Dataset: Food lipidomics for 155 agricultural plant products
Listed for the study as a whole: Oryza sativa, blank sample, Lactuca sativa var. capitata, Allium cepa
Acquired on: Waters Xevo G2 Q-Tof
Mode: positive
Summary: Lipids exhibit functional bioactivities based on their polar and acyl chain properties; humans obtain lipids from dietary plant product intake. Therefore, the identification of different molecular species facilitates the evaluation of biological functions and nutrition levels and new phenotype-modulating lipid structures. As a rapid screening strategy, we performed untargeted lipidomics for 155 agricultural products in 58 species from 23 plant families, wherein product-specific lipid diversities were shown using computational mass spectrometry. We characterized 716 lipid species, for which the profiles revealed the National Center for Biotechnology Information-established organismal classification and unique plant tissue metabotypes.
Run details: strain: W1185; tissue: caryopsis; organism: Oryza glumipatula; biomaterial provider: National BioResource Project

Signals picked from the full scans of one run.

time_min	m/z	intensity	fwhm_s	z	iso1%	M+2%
10.60	195.121	7.0e2	15	-	-	-
10.60	874.801	6.1e2	7	-	-	-
10.62	139.042	7.2e2	7	-	-	-
10.63	1065.986	7.7e2	6	-	-	-
10.65	1050.969	1.4e3	8	-	-	-
10.65	935.750	9.8e2	7	-	-	-
10.66	1005.923	1.3e3	8	-	-	-
10.66	990.910	8.4e2	7	1	60	-
10.66	255.157	6.7e2	10	-	-	-
10.68	1011.917	1.0e3	8	-	-	-
10.68	964.939	6.7e2	6	-	-	-
10.69	1010.898	1.3e3	6	-	-	-
10.69	420.318	1.2e3	9	-	-	-
10.70	967.856	1.7e3	4	-	-	-
10.70	251.185	1.6e3	10	-	-	-
10.72	399.342	8.7e2	8	-	-	-
10.73	1035.950	8.1e2	6	-	-	-
10.73	1090.998	7.5e2	15	-	-	-
10.73	1078.980	6.8e2	11	-	-	-
10.73	211.134	6.2e2	3	-	-	-
10.75	1076.970	1.8e3	7	-	-	-
10.75	1077.993	1.1e3	11	-	-	-
10.75	1034.947	7.0e2	8	-	-	-
10.76	427.378	1.3e3	8	1	27	-
10.77	1032.935	1.0e3	6	-	-	-
10.77	876.813	9.2e2	12	-	-	-
10.77	961.682	9.1e2	6	-	-	-
10.77	371.314	8.7e2	29	-	-	-
10.78	392.294	1.8e3	8	-	-	-
10.78	237.171	1.1e3	4	-	-	-
10.80	227.124	8.4e2	7	-	-	-
10.80	449.332	7.0e2	6	-	-	-
10.82	1030.942	1.8e3	15	-	-	-
10.82	1016.928	8.9e2	8	1	94	-
10.82	193.139	8.3e2	7	-	-	-
10.83	1013.932	7.0e2	5	-	-	-
10.83	114.089	6.8e2	12	-	-	-
10.85	1102.995	1.1e3	7	1	66	-
10.85	1009.836	8.9e2	8	-	-	-
10.86	1102.970	9.5e2	6	-	-	-
10.88	922.873	1.1e3	5	-	-	-
10.88	153.088	9.0e2	10	-	-	-
10.89	251.182	1.9e3	9	-	-	-
10.89	1000.925	1.6e3	12	-	-	-
10.89	1056.953	1.2e3	4	-	-	-
10.91	427.383	1.4e3	8	-	-	-
10.91	953.862	6.3e2	6	-	-	-
10.92	116.104	8.9e2	4	-	-	-
10.92	288.186	6.4e2	6	-	-	-
10.92	111.092	6.2e2	3	-	-	-
10.93	207.162	6.0e2	20	-	-	-
10.94	399.345	1.3e3	22	-	-	-
10.94	953.848	7.7e2	4	-	-	-
10.94	1157.041	6.0e2	9	-	-	-
10.96	950.880	1.5e3	1	-	-	-
10.96	428.381	9.8e2	4	-	-	-
10.97	1053.948	9.9e2	3	-	-	-
10.97	444.400	8.5e2	3	-	-	-
10.97	977.940	6.8e2	2	-	-	-
10.97	157.088	6.1e2	8	-	-	-
10.97	1015.948	1.7e3	2	-	-	-
10.97	876.795	8.0e2	6	-	-	-
10.97	309.227	7.9e2	4	-	-	-
10.97	213.118	7.2e2	3	-	-	-
10.98	427.384	1.7e3	7	-	-	-
10.98	101.061	6.4e2	4	-	-	-
10.99	1040.930	9.9e2	2	-	-	-
11.00	193.144	1.1e3	10	-	-	-
11.00	195.123	8.5e2	10	-	-	-
11.00	211.134	8.2e2	12	-	-	-
11.00	980.859	7.2e2	6	1	42	-
11.00	1018.913	7.0e2	5	-	-	-
11.01	1018.873	7.2e2	7	-	-	-
11.02	1054.955	1.1e3	8	-	-	-
11.02	1033.852	7.5e2	6	-	-	-
11.02	413.265	8.0e2	11	-	-	-
11.03	422.318	6.3e2	2	-	-	-
11.03	444.410	6.3e2	7	-	-	-
11.03	874.786	6.3e2	5	-	-	-
11.04	1016.919	1.0e3	4	-	-	-
11.04	102.093	7.2e2	6	-	-	-
11.04	309.231	6.3e2	2	-	-	-
11.06	420.318	1.2e3	11	-	-	-
11.06	181.121	8.8e2	3	-	-	-
11.06	199.174	6.7e2	7	-	-	-
11.06	310.232	6.3e2	3	-	-	-
11.07	979.864	1.2e3	7	1	68	-
11.07	151.098	9.5e2	6	-	-	-
11.07	111.091	6.8e2	4	-	-	-
11.07	129.103	1.5e3	4	-	-	-
11.07	371.314	1.3e3	5	-	-	-
11.07	428.379	6.2e2	2	-	-	-
11.08	188.963	1.5e3	2	-	-	-
11.08	977.920	8.7e2	4	-	-	-
11.08	183.096	6.0e2	3	-	-	-
11.08	190.958	1.6e3	103	-	-	-
11.08	183.103	8.9e2	19	-	-	-
11.08	876.803	7.6e2	2	1	63	-
11.08	902.810	7.1e2	5	-	-	-
11.08	155.108	6.6e2	13	-	-	-
11.09	195.136	6.3e2	4	-	-	-
11.10	1015.920	1.1e3	3	-	-	-
11.10	874.798	7.0e2	3	-	-	-
11.10	227.127	1.1e3	23	-	-	-
11.10	988.904	8.9e2	2	-	-	-
11.12	941.848	1.1e3	8	-	-	-
11.12	939.886	9.9e2	5	-	-	-
11.12	169.087	9.5e2	22	-	-	-
11.13	188.959	1.7e3	26	-	-	-
11.13	211.135	9.7e2	7	-	-	-
11.16	977.932	1.7e3	6	-	-	-
11.16	198.160	8.6e2	6	-	-	-
11.17	1004.969	1.8e3	10	-	-	-
11.17	149.927	1.7e3	3	-	-	-
11.17	420.314	1.4e3	4	-	-	-
11.17	171.103	6.7e2	9	-	-	-
11.19	1006.928	1.0e3	8	-	-	-
11.19	1034.941	8.5e2	6	-	-	-
11.19	1127.057	6.8e2	9	-	-	-
11.20	449.338	9.2e2	9	-	-	-
11.20	874.785	6.8e2	4	-	-	-
11.22	963.808	1.5e3	7	-	-	-
11.22	1018.970	8.9e2	7	-	-	-
11.23	1032.955	1.7e3	13	1	70	-
11.23	1018.941	1.0e3	10	-	-	-
11.25	190.952	1.5e3	4	-	-	-
11.25	1060.960	1.5e3	3	1	25	-
11.26	1002.936	1.8e3	17	-	-	-
11.26	1017.960	1.6e3	6	-	-	-
11.26	171.149	1.2e3	22	-	-	-
11.28	989.775	1.3e3	6	-	-	-
11.28	1105.005	1.1e3	9	1	99	-
11.28	902.812	7.2e2	11	-	-	-
11.28	1045.946	6.3e2	8	-	-	-
11.29	1058.979	1.2e3	9	-	-	-
11.29	170.135	8.6e2	5	-	-	-
11.31	151.098	8.4e2	13	-	-	-
11.31	988.739	7.9e2	3	-	-	-
11.31	876.793	7.4e2	15	-	-	-
11.31	346.278	6.2e2	4	-	-	-
11.31	164.960	6.1e2	8	-	-	-
11.32	1044.948	9.6e2	6	-	-	-
11.33	1011.859	1.0e3	9	1	34	-
11.35	151.100	9.0e2	9	-	-	-
11.35	399.352	8.9e2	4	-	-	-
11.35	371.313	6.2e2	6	-	-	-
11.36	309.226	6.1e2	18	-	-	-
11.37	371.319	1.0e3	7	-	-	-
11.37	195.122	8.9e2	8	-	-	-
11.39	1040.949	8.8e2	5	-	-	-
11.39	280.157	7.9e2	6	-	-	-
11.40	1017.942	1.4e3	9	1	68	-
11.40	193.142	8.5e2	7	-	-	-
11.41	1055.964	1.5e3	7	1	86	-
11.41	169.084	7.1e2	6	-	-	-
11.43	1056.956	1.8e3	7	-	-	-
11.43	1019.900	1.5e3	8	-	-	-
11.43	205.090	6.0e2	7	-	-	-
11.44	1035.866	8.4e2	4	-	-	-
11.44	444.398	8.3e2	13	-	-	-
11.46	399.346	1.2e3	7	-	-	-
11.47	1002.957	9.4e2	7	-	-	-
11.48	199.168	7.5e2	6	-	-	-
11.49	251.184	1.7e3	17	-	-	-
11.49	978.914	1.4e3	2	1	31	-
11.49	151.097	9.2e2	11	-	-	-
11.49	269.246	9.2e2	3	-	-	-
11.49	1019.886	7.9e2	3	-	-	-
11.49	169.090	7.6e2	3	-	-	-
11.49	139.044	6.3e2	5	-	-	-
11.50	420.314	1.4e3	3	-	-	-
11.50	227.129	8.2e2	6	-	-	-
11.50	211.128	6.2e2	2	-	-	-
11.51	1004.932	9.5e2	2	-	-	-
11.51	1020.916	6.2e2	2	-	-	-
11.51	171.101	6.2e2	9	-	-	-
11.51	111.093	8.7e2	1	-	-	-
11.52	183.103	8.7e2	11	-	-	-
11.52	449.336	8.7e2	3	-	-	-
11.53	1066.984	6.1e2	1	-	-	-
11.53	211.134	7.7e2	1	-	-	-
11.53	141.094	6.1e2	2	-	-	-
11.54	163.131	6.7e2	4	-	-	-
11.54	153.129	6.6e2	2	-	-	-
11.54	1041.953	1.0e3	1	1	25	-
11.54	978.907	8.4e2	2	-	-	-
11.54	1007.887	7.3e2	2	-	-	-
11.54	1067.975	8.2e2	3	-	-	-
11.54	309.225	7.9e2	4	-	-	-
11.54	1043.980	7.4e2	3	-	-	-
11.55	197.111	7.4e2	2	-	-	-
11.55	207.162	7.3e2	3	-	-	-
11.55	428.382	6.6e2	4	-	-	-
11.55	275.160	6.0e2	3	-	-	-
11.55	1004.960	1.5e3	1	-	-	-
11.55	151.093	1.1e3	2	-	-	-
11.55	449.341	9.7e2	4	-	-	-
11.55	371.313	9.4e2	4	-	-	-
11.55	444.400	7.4e2	5	-	-	-
11.56	169.082	1.8e3	2	-	-	-
